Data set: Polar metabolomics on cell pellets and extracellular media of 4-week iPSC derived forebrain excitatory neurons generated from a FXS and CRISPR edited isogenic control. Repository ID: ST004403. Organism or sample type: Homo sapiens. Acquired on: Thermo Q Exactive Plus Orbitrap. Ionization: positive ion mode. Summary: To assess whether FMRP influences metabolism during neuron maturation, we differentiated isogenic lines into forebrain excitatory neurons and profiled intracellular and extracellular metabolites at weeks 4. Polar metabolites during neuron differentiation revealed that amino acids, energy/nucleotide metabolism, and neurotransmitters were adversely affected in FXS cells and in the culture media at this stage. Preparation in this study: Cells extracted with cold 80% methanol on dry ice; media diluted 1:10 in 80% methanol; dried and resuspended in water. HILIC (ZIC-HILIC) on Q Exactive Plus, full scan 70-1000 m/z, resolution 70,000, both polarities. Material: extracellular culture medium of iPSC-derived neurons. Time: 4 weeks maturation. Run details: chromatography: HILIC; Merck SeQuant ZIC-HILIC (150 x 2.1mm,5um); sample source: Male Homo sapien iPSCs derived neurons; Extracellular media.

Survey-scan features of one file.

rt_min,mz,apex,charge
16.07,110.097,3.8e4,-
16.07,120.102,3.8e4,-
16.07,179.118,3.7e4,-
16.07,130.958,3.5e4,-
16.10,219.989,3.8e4,-
16.10,76.040,3.5e4,-
16.12,202.922,2.0e5,-
16.12,202.918,4.9e4,-
16.12,164.921,4.7e4,-
16.12,322.879,4.1e4,-
16.12,216.123,3.6e4,-
16.14,160.965,5.8e4,-
16.14,258.243,3.9e4,-
16.14,226.180,3.6e4,-
16.14,398.264,3.4e4,-
16.17,268.893,8.9e4,-
16.17,374.857,6.1e4,-
16.17,173.117,5.3e4,-
16.17,378.874,4.8e4,-
16.17,300.897,3.5e4,-
16.17,180.904,3.3e4,-
16.17,79.042,2.8e4,-
16.19,422.865,5.9e4,-
16.19,362.898,5.7e4,-
16.19,187.945,5.0e4,-
16.19,198.128,3.5e4,-
16.19,222.149,3.4e4,-
16.19,89.055,3.4e4,-
16.22,184.920,8.3e4,-
16.22,146.926,5.4e4,-
16.22,400.856,4.8e4,-
16.22,211.108,4.0e4,-
16.22,195.113,3.7e4,-
16.24,122.060,3.8e4,-
16.24,204.123,3.4e4,-
16.27,240.143,4.7e4,-
16.27,326.280,4.4e4,-
16.27,202.934,4.4e4,-
16.27,133.086,4.3e4,-
16.27,180.138,3.3e4,-
16.29,339.264,2.5e5,-
16.29,250.892,1.4e5,-
16.29,184.889,7.8e4,-
16.31,292.908,1.5e5,-
16.31,242.914,4.2e4,-
16.34,144.928,5.9e5,-
16.34,204.923,5.7e4,-
16.34,195.138,5.2e4,-
16.34,160.116,5.1e4,-
16.34,145.986,4.0e4,-
16.36,218.949,9.2e4,-
16.36,266.897,7.7e4,-
16.36,224.881,6.5e4,-
16.36,332.901,6.1e4,-
16.36,383.217,5.1e4,-
16.36,396.848,5.0e4,-
16.36,414.849,5.0e4,-
16.36,167.093,3.7e4,-
16.36,126.078,3.1e4,-
16.39,290.884,1.3e5,-
16.39,356.856,6.8e4,-
16.39,332.869,4.2e4,-
16.41,181.122,4.6e4,-
16.41,113.104,3.7e4,-
16.41,202.144,3.6e4,-
